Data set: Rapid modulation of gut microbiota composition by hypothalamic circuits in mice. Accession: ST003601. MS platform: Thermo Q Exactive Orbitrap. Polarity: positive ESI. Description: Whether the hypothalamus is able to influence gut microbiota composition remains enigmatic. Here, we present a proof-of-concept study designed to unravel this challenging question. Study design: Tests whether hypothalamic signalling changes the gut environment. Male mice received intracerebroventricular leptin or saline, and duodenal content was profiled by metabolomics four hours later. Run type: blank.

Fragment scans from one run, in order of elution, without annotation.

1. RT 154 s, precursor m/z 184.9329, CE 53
<pre>
53.6879;75
67.3634;85
72.6403;67
142.3851;100
170.7888;89
</pre>

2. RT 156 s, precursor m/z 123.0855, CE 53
<pre>
68.0574;6
78.0339;12
95.0604;25
95.0687;5
123.0857;100
</pre>

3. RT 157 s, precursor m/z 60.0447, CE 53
<pre>
60.0447;62
60.0811;100
</pre>

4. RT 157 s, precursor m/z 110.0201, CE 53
<pre>
69.0447;100
74.8956;59
92.0014;96
92.0065;68
97.9262;70
</pre>

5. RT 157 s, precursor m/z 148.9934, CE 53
<pre>
51.4921;73
55.0315;74
62.2706;66
64.7654;84
67.4195;74
68.1329;81
70.7219;69
78.6162;73
81.2489;83
92.0037;100
121.5076;88
146.3392;76
</pre>

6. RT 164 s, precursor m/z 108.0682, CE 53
<pre>
56.5059;76
64.2068;100
72.6914;86
78.6094;88
81.9495;99
88.3668;83
105.1947;85
</pre>

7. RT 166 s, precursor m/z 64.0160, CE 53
<pre>
53.0136;53
64.0183;100
</pre>

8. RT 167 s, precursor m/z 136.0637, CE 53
<pre>
53.3384;16
59.6154;16
67.3402;16
68.8095;16
70.2142;22
118.0899;24
120.3314;20
136.0617;100
</pre>

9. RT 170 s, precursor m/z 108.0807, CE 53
<pre>
65.0390;3
67.0544;5
72.1055;2
82.0135;2
89.9802;2
92.0498;3
108.0809;100
</pre>

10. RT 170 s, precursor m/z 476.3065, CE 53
<pre>
86.0154;10
88.8970;11
89.0594;24
92.0012;15
147.8696;12
459.2791;42
476.3081;100
</pre>

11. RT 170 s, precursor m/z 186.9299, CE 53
<pre>
50.3975;20
51.5687;22
52.5375;20
62.9292;100
64.9425;20
67.2051;21
81.2403;25
100.1423;21
142.4691;22
</pre>

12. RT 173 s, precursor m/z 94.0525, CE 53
<pre>
50.1513;88
52.0185;100
58.5816;98
86.8339;90
</pre>

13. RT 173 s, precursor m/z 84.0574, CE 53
<pre>
65.3050;100
</pre>

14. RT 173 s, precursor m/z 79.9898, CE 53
<pre>
51.2274;91
55.6762;100
67.7642;97
</pre>

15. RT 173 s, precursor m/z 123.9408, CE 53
<pre>
53.4662;84
63.3139;100
105.6343;97
</pre>

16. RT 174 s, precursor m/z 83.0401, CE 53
<pre>
57.6661;97
58.6975;98
70.4445;100
</pre>

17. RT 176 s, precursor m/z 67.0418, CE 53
<pre>
59.7721;100
</pre>

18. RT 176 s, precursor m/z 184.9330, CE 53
<pre>
57.6542;82
59.7877;100
65.6551;86
86.6737;100
89.2048;91
95.8298;96
118.4240;92
132.7653;93
145.3555;84
147.4065;92
169.3131;92
</pre>

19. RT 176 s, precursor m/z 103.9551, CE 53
<pre>
60.0810;100
78.9274;23
92.0041;32
99.9454;26
</pre>

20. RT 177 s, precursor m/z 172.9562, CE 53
<pre>
51.6925;47
55.5037;48
60.8769;54
64.7992;51
77.4745;53
92.0039;100
166.5262;65
</pre>

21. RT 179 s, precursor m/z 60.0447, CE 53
<pre>
50.6897;4
60.0447;100
</pre>

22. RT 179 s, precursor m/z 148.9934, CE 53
<pre>
69.6817;33
69.7118;37
92.0027;100
100.4794;33
108.0806;62
</pre>

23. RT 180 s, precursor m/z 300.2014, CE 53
<pre>
62.9199;18
86.9530;23
89.0597;58
92.0044;36
283.1743;100
292.2972;22
</pre>

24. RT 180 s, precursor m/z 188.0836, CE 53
<pre>
64.9275;100
105.9539;7
112.0759;12
123.9647;54
124.1338;6
146.9805;36
148.0161;6
188.0838;30
</pre>

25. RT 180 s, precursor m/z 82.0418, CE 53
<pre>
54.0342;100
55.0374;84
63.0583;55
</pre>

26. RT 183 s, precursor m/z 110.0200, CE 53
<pre>
50.2511;71
53.5618;97
58.5779;81
61.3158;83
69.0448;100
</pre>

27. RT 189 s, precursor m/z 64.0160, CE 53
<pre>
51.6775;97
53.0386;100
59.3180;97
</pre>

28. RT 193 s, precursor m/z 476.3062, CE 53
<pre>
89.0598;26
92.0044;39
127.1661;13
316.8958;16
393.7321;17
459.2793;71
476.3057;100
</pre>

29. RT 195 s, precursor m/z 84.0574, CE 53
<pre>
60.0810;95
62.0434;100
</pre>

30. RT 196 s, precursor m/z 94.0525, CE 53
<pre>
52.0188;57
56.0669;50
67.0420;100
92.0036;64
</pre>
